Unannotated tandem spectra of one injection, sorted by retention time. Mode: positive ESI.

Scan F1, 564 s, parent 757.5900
184.0721=47;
377.2651=269;
378.2686=46;
403.2808=999;
404.2837=258

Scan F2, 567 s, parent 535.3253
102.0462=240;
107.0858=327;
113.1008=271;
134.0989=302;
149.0752=299;
175.1112=392;
193.0810=264;
209.0788=289;
232.1558=249;
247.1607=554;
281.1759=280;
299.3063=408;
311.2197=999;
312.2182=243;
494.3010=252;
533.3704=268

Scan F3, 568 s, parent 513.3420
107.0868=90;
133.0947=78;
149.1319=118;
155.0676=78;
161.1320=111;
162.1376=102;
177.1608=124;
181.0833=168;
197.0811=999;
198.0826=125;
228.2310=118;
231.0951=91;
235.0982=110;
256.2615=511;
283.2603=182;
284.2704=110;
511.2962=97;
513.3469=95

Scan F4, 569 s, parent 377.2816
95.0498=166;
113.0589=999;
121.0934=63;
123.1129=82;
125.0199=213;
138.9980=66;
169.0204=109;
186.9982=81;
199.0206=96;
201.0024=124;
203.0197=86;
215.0251=102;
225.0394=65;
229.0354=117;
239.0542=84;
278.2580=74;
295.2626=567;
296.2578=82

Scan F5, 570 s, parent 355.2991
95.0477=538;
96.0512=58;
113.0589=999;
114.0625=79;
277.2502=290;
278.2505=71;
295.2600=113;
296.2616=50

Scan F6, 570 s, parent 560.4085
95.0480=170;
113.0581=172;
173.0095=139;
181.0523=77;
183.0306=130;
185.0258=82;
187.0253=100;
189.0217=67;
195.0672=84;
197.0480=195;
201.0441=81;
209.0840=124;
211.0795=65;
277.2520=999;
278.2530=216;
295.2621=283;
296.2659=98;
309.1738=68

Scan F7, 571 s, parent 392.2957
108.0430=146;
109.0992=40;
110.0600=103;
136.0383=999;
137.0429=73;
138.0529=43;
154.0496=120;
164.0337=49;
220.0957=42;
234.1081=55;
374.2674=222

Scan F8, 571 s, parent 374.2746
95.0481=363;
95.0847=116;
98.9750=109;
113.0582=999;
116.9865=88;
134.9938=82;
145.0903=89;
159.0011=130;
173.0094=109;
177.0078=165;
215.1226=167;
219.0139=169;
278.2563=80;
295.2622=310;
351.2185=361;
352.2187=127;
369.2274=341;
370.2351=123

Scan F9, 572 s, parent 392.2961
108.0431=167;
110.0579=90;
136.0384=999;
137.0415=84;
138.0542=41;
154.0483=108;
164.0331=45;
239.2351=44;
348.2896=55;
374.2692=149

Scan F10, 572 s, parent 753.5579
377.2654=999;
378.2691=239;
399.2490=603;
400.2548=147

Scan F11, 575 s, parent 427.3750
119.0852=429;
121.0994=291;
133.0997=398;
135.1166=319;
145.1002=466;
147.1157=570;
159.1163=275;
161.1322=558;
163.1479=416;
173.1311=302;
175.1488=538;
177.1620=482;
187.1473=477;
189.1639=725;
201.1618=999;
203.1812=381;
215.1792=823;
409.3490=362

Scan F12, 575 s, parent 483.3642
142.0850=120;
171.0796=114;
183.1129=74;
189.1649=88;
193.0501=78;
208.1330=121;
227.0667=99;
317.2491=86;
335.2562=137;
336.2550=101;
465.3340=999;
466.3339=236;
467.3258=105;
481.3114=79;
481.3656=231

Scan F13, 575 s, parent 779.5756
125.0164=51;
399.2487=490;
400.2448=129;
403.2809=999;
404.2858=230;
405.2947=63;
499.3131=112

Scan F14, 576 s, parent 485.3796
133.1002=167;
154.0907=85;
174.9947=90;
177.1613=94;
179.0779=76;
181.0491=77;
189.1652=111;
197.0839=103;
201.1707=78;
277.1799=108;
308.0949=77;
321.2726=100;
335.2640=159;
465.3279=356;
466.3350=280;
467.3286=79;
483.3451=999

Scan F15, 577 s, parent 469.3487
105.0733=42;
127.1146=41;
135.1186=47;
159.1166=76;
161.1333=56;
163.1543=47;
164.1479=56;
175.1471=68;
187.0374=67;
187.1449=46;
189.1634=130;
191.1444=56;
199.1489=63;
203.1773=81;
213.0877=999;
214.0905=129;
231.1059=51;
409.3392=70

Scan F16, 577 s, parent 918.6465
319.2420=62;
337.2529=239;
338.2566=80;
357.2773=84;
490.2940=999;
491.2964=304;
492.2996=82;
508.3078=80;
526.3198=100;
864.5717=48;
865.5690=41;
882.5884=42

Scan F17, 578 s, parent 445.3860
137.0949=56;
149.0949=461;
150.0988=51;
151.0753=75;
163.1114=105;
165.0897=999;
166.0938=124;
175.1101=57;
177.0903=153;
189.0900=80;
189.1244=97;
191.1060=182;
203.1083=158;
205.1221=225;
206.1269=44;
219.1369=104;
231.1379=101;
427.3530=49

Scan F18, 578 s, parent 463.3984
149.0953=155;
163.1113=107;
165.0903=999;
166.0934=111;
175.1115=62;
177.0899=148;
187.1111=50;
189.0898=46;
189.1277=43;
191.1061=168;
201.1244=42;
203.1054=136;
203.1424=53;
205.1212=250;
219.1370=84;
231.1368=84;
427.3559=137;
428.3561=42

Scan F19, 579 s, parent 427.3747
137.0945=79;
149.0954=125;
163.1115=86;
165.0900=999;
166.0932=88;
175.1106=62;
177.0899=151;
189.0902=53;
191.1050=161;
203.1055=96;
205.1219=184;
219.1374=65

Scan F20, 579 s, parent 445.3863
137.0947=47;
149.0955=146;
163.1120=91;
165.0904=999;
166.0934=111;
175.1100=58;
177.0912=165;
189.0899=60;
189.1264=47;
191.1059=176;
203.1060=166;
203.1423=45;
205.1221=261;
217.1218=40;
219.1365=51;
231.1373=79;
427.3580=47

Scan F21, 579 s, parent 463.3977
149.0951=116;
163.1107=96;
165.0900=999;
166.0933=106;
175.1112=59;
177.0901=145;
191.1061=166;
203.1060=113;
203.1429=47;
205.1218=237;
217.1209=46;
219.1368=86;
231.1367=80;
427.3549=124;
428.3589=41

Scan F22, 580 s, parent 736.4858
130.0505=44;
162.0209=257;
165.0908=655;
166.0956=65;
179.0476=796;
180.0499=53;
181.0434=41;
233.0585=319;
245.0566=45;
291.0650=61;
308.0913=999;
309.0930=144;
310.0919=65;
428.3630=54

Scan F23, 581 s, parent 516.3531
132.0428=82;
134.0588=301;
160.0373=388;
178.0485=999;
179.0545=68;
196.0590=112;
238.0712=398;
239.0740=60

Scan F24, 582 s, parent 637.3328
147.1152=54;
177.0541=45;
239.0407=52;
337.0235=444;
338.0287=76;
393.0839=381;
394.0889=109;
469.1141=66;
525.1799=444;
526.1842=83;
581.1679=47;
581.2406=999;
582.2420=313;
583.2426=93

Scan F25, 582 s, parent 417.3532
109.1004=73;
119.0877=75;
131.0823=86;
135.1149=64;
147.1127=200;
148.1216=137;
151.1088=75;
161.1331=868;
165.0844=68;
173.1326=167;
175.1440=63;
191.1775=88;
194.9801=69;
201.0394=60;
255.2108=911;
256.2157=221;
273.2222=999;
274.2229=176

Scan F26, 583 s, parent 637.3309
147.1156=82;
239.0479=74;
337.0235=479;
338.0261=51;
393.0854=503;
394.0854=60;
469.1159=108;
525.1790=460;
526.1807=124;
581.2411=999;
582.2448=315;
583.2460=53

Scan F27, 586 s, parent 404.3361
95.0810=66;
120.0791=999;
121.0637=89;
121.0831=89;
131.0473=62;
137.0577=82;
138.0902=49;
149.0585=148;
166.0846=248;
167.0879=45

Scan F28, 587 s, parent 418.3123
108.0444=141;
110.0582=86;
134.0248=99;
136.0385=999;
138.0549=107;
152.0339=495;
154.0503=220;
180.0303=108;
218.0779=157;
222.0764=73;
232.0958=121;
250.1098=76;
255.2133=93;
260.1270=113;
264.1203=112;
274.1429=120;
331.2147=88;
400.2862=90

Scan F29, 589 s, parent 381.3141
91.0559=69;
95.0483=298;
95.0894=66;
96.0521=111;
96.0801=63;
107.0488=85;
113.0589=999;
114.0608=98;
118.0819=145;
121.0994=112;
131.0833=90;
145.1029=77;
159.0078=59;
185.0427=93;
246.9172=66;
259.1675=63;
303.2698=128

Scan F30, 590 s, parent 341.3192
81.0690=164;
93.0619=54;
95.0844=999;
96.0903=49;
97.1012=79;
109.1004=485;
110.1051=44;
111.1183=42;
123.1152=122;
281.2957=43

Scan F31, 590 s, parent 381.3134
81.0702=114;
93.0712=82;
95.0269=78;
95.0479=302;
105.0693=132;
107.0861=157;
109.1027=152;
113.0590=999;
121.0629=158;
121.1040=73;
131.0864=89;
147.1137=142;
163.1138=101;
173.1306=69;
221.1887=226;
225.1831=75;
285.2617=113;
303.2596=70

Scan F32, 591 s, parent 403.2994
109.0983=331;
112.9986=178;
113.0572=974;
121.0627=231;
125.0202=999;
126.0256=195;
131.0840=174;
137.0585=580;
149.9835=210;
157.0971=159;
163.0807=143;
167.0070=211;
187.1452=162;
191.1071=192;
195.1344=153;
240.2093=171;
311.9470=201;
344.2679=194

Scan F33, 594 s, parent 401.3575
109.0635=48;
137.0585=999;
138.0621=81;
163.0744=123;
177.0901=323;
191.1056=131

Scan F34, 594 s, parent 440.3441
137.0578=47;
158.0328=999;
159.0361=113;
160.0488=61;
165.0919=43;
199.0719=166;
305.2798=568;
306.2850=135;
422.3110=47

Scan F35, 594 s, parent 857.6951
440.3242=826;
441.3311=999;
442.3349=183

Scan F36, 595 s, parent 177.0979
91.0533=160;
106.0770=76;
109.0649=129;
115.0525=173;
116.0611=223;
119.0837=84;
121.0636=999;
122.0678=142;
134.0717=84;
137.0582=192;
144.0600=235;
145.0620=141;
147.0429=511;
148.0496=105;
149.0962=222;
159.0818=183;
161.0586=533;
162.0670=621

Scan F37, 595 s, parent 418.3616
136.0505=305;
137.0587=830;
138.0656=375;
150.0670=121;
161.0595=61;
163.0749=92;
175.0747=76;
177.0903=999;
178.0945=135;
191.1061=88;
192.1131=49;
217.1219=40;
400.3327=800;
401.3356=207

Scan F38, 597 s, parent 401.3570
109.0634=72;
137.0585=999;
138.0615=90;
151.0748=48;
163.0740=116;
177.0896=339;
178.0930=43;
191.1064=145

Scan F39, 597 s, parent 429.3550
107.0844=120;
133.1013=92;
135.1153=88;
137.0939=103;
147.1173=76;
149.0977=106;
149.1339=83;
151.0755=150;
161.1279=74;
165.0557=105;
165.0903=999;
166.0963=330;
167.0715=272;
177.0879=90;
189.1642=129;
191.1073=86;
204.1785=119;
205.1226=163

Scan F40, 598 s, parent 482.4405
85.0262=298;
93.0714=78;
135.1132=96;
144.0960=77;
148.9794=74;
156.9539=77;
187.0348=999;
202.0571=124;
213.1080=75;
219.1293=91;
228.2295=102;
317.2433=104;
319.2624=263;
379.1007=76;
467.3518=110;
479.3463=104;
480.3189=108

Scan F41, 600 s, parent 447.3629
123.0781=56;
149.0933=56;
151.0742=999;
152.0810=86;
165.0897=246;
166.0920=43;
175.1112=50;
177.0883=83;
187.1098=41;
191.1057=318;
192.1091=76;
205.1225=153;
400.3315=59

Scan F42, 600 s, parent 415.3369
108.0433=132;
109.1008=85;
110.0592=85;
136.0379=999;
152.0327=355;
154.0484=204;
180.0272=130;
204.0637=114;
218.0807=150;
222.0751=86;
232.0958=156;
236.0906=87;
246.1132=122;
250.1042=95;
253.1951=298;
271.2068=138;
278.1366=80;
400.2823=114

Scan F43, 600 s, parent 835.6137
136.0362=63;
154.0490=116;
184.0683=45;
236.0918=41;
247.2404=40;
400.2847=74;
418.2930=999;
419.2971=302

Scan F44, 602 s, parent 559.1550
121.1001=309;
223.0607=271;
225.0444=494;
226.0382=426;
227.0404=485;
285.0071=396;
287.0006=480;
288.0146=237;
299.0630=403;
300.0575=255;
301.0609=999;
329.2440=273;
355.0688=273;
356.0670=275;
357.0635=640;
358.0713=464;
371.0950=246;
423.3726=253

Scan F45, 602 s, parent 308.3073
81.0676=192;
95.0824=286;
98.0579=319;
109.0660=325;
109.1010=211;
110.0687=192;
110.1007=252;
136.1136=282;
140.1080=242;
154.1233=603;
168.1369=325;
182.1544=211;
184.1764=188;
184.2067=250;
210.1887=296;
236.8835=271;
240.2610=290;
252.2316=999

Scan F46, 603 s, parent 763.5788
137.1131=62;
147.1171=80;
184.0731=779;
227.1733=84;
245.1493=72;
255.1736=60;
309.2567=615;
310.2613=123;
319.2440=70;
337.2486=298;
338.2544=98;
355.2619=999;
356.2704=327;
357.2793=93;
373.2714=530;
374.2806=75;
407.3160=78;
421.2863=141

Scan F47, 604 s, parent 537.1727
167.0559=160;
223.0644=604;
224.0651=124;
225.0424=824;
227.0357=101;
266.9979=185;
281.0550=117;
285.0096=720;
286.0095=194;
299.0593=541;
300.0619=187;
301.0640=99;
303.0201=167;
355.0668=752;
356.0669=359;
357.0688=105;
535.2667=999;
535.3854=110

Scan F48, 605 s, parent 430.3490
103.0541=102;
120.0791=999;
121.0841=73;
121.1030=52;
131.0466=42;
149.0591=46;
166.0850=313

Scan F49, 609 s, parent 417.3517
107.0842=109;
136.0369=136;
137.0587=423;
138.0644=91;
145.0998=67;
147.1151=165;
152.0356=70;
159.1111=84;
161.1315=713;
162.1344=181;
163.0744=87;
173.1316=163;
177.0908=619;
191.1063=175;
255.2084=855;
256.2176=130;
273.2216=999;
274.2236=201

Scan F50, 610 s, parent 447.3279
149.0939=999;
150.0980=87;
165.0885=168;
177.0848=42;
189.1261=51;
387.2854=129;
388.2954=51

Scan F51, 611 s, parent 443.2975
93.0685=151;
95.0799=73;
107.0846=113;
121.1003=88;
133.0961=67;
135.1168=108;
149.0940=189;
158.0364=246;
163.1424=70;
165.0897=480;
176.0519=70;
205.1185=158;
305.2804=134;
339.2208=179;
340.2259=95;
383.2600=155;
440.3235=999;
441.3275=536

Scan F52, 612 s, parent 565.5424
95.0846=119;
97.0992=162;
109.1007=165;
121.0996=251;
135.1154=443;
139.1099=162;
149.1317=308;
153.1286=226;
163.1467=202;
177.1625=181;
181.1575=130;
191.1805=121;
195.1716=123;
247.2412=820;
248.2457=130;
265.2516=999;
266.2555=283;
529.4930=158

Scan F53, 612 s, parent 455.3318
173.0211=999;
174.0253=101

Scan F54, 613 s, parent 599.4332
95.0834=54;
97.0645=115;
113.0945=610;
114.0994=54;
155.1055=999;
156.1098=92;
339.2162=60

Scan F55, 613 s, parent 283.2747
81.0679=161;
91.0528=261;
93.0685=567;
95.0843=581;
97.0637=485;
97.0996=241;
102.0882=106;
107.0834=999;
109.0998=431;
111.0792=275;
111.1159=132;
121.0996=797;
123.1153=126;
135.1154=592;
139.1102=183;
149.1307=391;
153.1249=114;
163.1462=253

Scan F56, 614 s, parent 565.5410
95.0841=224;
97.0997=191;
107.0841=152;
109.1003=203;
121.0997=332;
135.1156=478;
139.1102=170;
149.1315=365;
153.1271=202;
163.1471=244;
167.1415=149;
177.1625=184;
181.1579=136;
191.1793=133;
247.2411=645;
248.2453=134;
265.2515=999;
266.2540=196

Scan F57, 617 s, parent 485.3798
85.0236=113;
123.0399=106;
171.0844=124;
175.1115=116;
198.0503=122;
201.1578=86;
203.0693=188;
204.0700=111;
255.2259=95;
257.8944=97;
284.2692=91;
305.2830=101;
339.2268=99;
467.3462=134;
482.3659=573;
482.4175=123;
483.2572=87;
483.3459=999

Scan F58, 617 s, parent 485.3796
187.0231=45;
203.0703=48;
482.3676=91;
483.2950=81;
483.3450=999

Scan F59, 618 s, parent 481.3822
127.0780=564;
140.9880=999;
147.1146=512;
153.9933=804;
169.9910=629;
177.0226=765;
177.0879=642;
182.0655=538;
217.1931=577;
231.9038=759;
248.8977=519;
479.3401=623

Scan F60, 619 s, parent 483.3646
81.0644=54;
85.0270=145;
151.9881=49;
174.0809=50;
193.0791=52;
209.8784=58;
258.9014=47;
266.9464=49;
272.9070=50;
283.2609=82;
298.9100=53;
312.2605=47;
339.2231=94;
342.3479=49;
453.2810=55;
481.3632=999;
481.8005=49

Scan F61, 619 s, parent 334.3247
93.0714=607;
95.0474=512;
95.0798=473;
98.0578=826;
108.0781=487;
109.0996=469;
121.0635=530;
122.0642=469;
140.1084=501;
147.1189=734;
151.1118=999;
152.1126=533;
154.1225=876;
166.1221=600;
168.1370=603;
182.1505=646;
196.1745=600;
261.2208=498

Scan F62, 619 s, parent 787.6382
184.0724=634;
405.2958=999;
406.2996=299;
407.3047=57

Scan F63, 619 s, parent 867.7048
406.2964=54;
469.3640=46;
481.3620=112;
482.3652=101;
483.3423=98;
485.3094=78;
485.3584=999;
486.2946=49;
486.3589=256;
487.3636=51

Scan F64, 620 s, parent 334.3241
93.0686=437;
95.0482=272;
95.0840=999;
98.0595=720;
107.0468=334;
107.0840=428;
109.0997=672;
121.1006=606;
126.0897=355;
135.1156=599;
142.1201=274;
151.1110=354;
154.1202=788;
166.1208=416;
182.1516=433;
208.1683=287;
219.2108=443;
278.2481=573

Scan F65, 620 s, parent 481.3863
121.1028=535;
132.9966=464;
139.0729=476;
144.0822=898;
151.1103=553;
165.0919=517;
169.0127=511;
244.8929=999;
264.9078=488;
268.9317=470;
282.9384=511;
308.9308=583;
341.9651=500;
417.0393=488;
451.3173=630;
479.3365=886;
479.3749=607

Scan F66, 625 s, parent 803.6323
361.2693=46;
405.2957=809;
406.2993=240;
407.3059=42;
421.2911=999;
422.2947=266

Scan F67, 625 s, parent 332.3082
91.0532=411;
93.0682=674;
95.0813=608;
98.0596=551;
107.0822=362;
109.0947=674;
110.0939=818;
121.0998=489;
126.0895=572;
133.1007=423;
138.0879=826;
139.1032=530;
140.1082=354;
149.1295=436;
150.0876=999;
152.1077=748;
166.1224=419;
236.8783=407

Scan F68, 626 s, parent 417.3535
133.0988=41;
135.1180=50;
145.0981=60;
147.1168=160;
159.1169=145;
161.1317=190;
162.1360=45;
173.1328=110;
255.2095=999;
256.2117=207;
273.2212=514;
274.2258=111

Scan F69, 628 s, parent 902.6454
195.1356=45;
215.1740=45;
236.0906=60;
339.2694=115;
340.2672=58;
357.2797=150;
358.2775=58;
441.3268=49;
482.3441=46;
492.3077=999;
493.3116=261;
848.5901=48

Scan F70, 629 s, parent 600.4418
133.0995=88;
145.1000=149;
163.1111=82;
165.0898=479;
181.1232=131;
183.1155=89;
203.1423=197;
207.1341=103;
221.1524=999;
222.1555=132;
247.1663=128;
287.1968=166;
299.1988=103;
325.2140=113;
340.2403=161;
365.2467=86;
427.2874=99;
440.2888=116

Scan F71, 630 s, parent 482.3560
109.1016=52;
122.0985=42;
165.0916=69;
173.1334=46;
186.0623=166;
187.0701=120;
227.1026=385;
228.1058=50;
228.2310=41;
237.1159=41;
264.1952=42;
318.2542=43;
319.2584=999;
320.2617=278;
423.3496=48;
479.3175=42

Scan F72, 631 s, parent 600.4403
145.0998=139;
147.0795=113;
157.0999=110;
163.1105=118;
165.0902=603;
171.1159=110;
181.1216=114;
203.1429=317;
221.1529=999;
222.1558=150;
234.1603=122;
247.1680=179;
287.1996=126;
299.1980=104;
313.2139=111;
340.2384=218;
352.2388=133;
440.2898=130

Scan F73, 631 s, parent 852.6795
163.1490=41;
319.2614=108;
393.2970=136;
481.3654=201;
482.3353=999;
483.3380=384;
484.3456=90

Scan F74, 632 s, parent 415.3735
123.0787=62;
151.0743=999;
152.0789=100;
161.1314=99;
177.0909=111;
191.1056=302;
205.1211=94;
255.2101=85;
273.2203=109

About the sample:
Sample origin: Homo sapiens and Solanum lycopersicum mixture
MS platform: maXis
Sample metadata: material: mixture of human serum (NIST SRM 1950), human fecal extracts and tomato seedling extract; extract: 70/30 methanol/water, SPE Oasis HLB; serum percent: 0
Data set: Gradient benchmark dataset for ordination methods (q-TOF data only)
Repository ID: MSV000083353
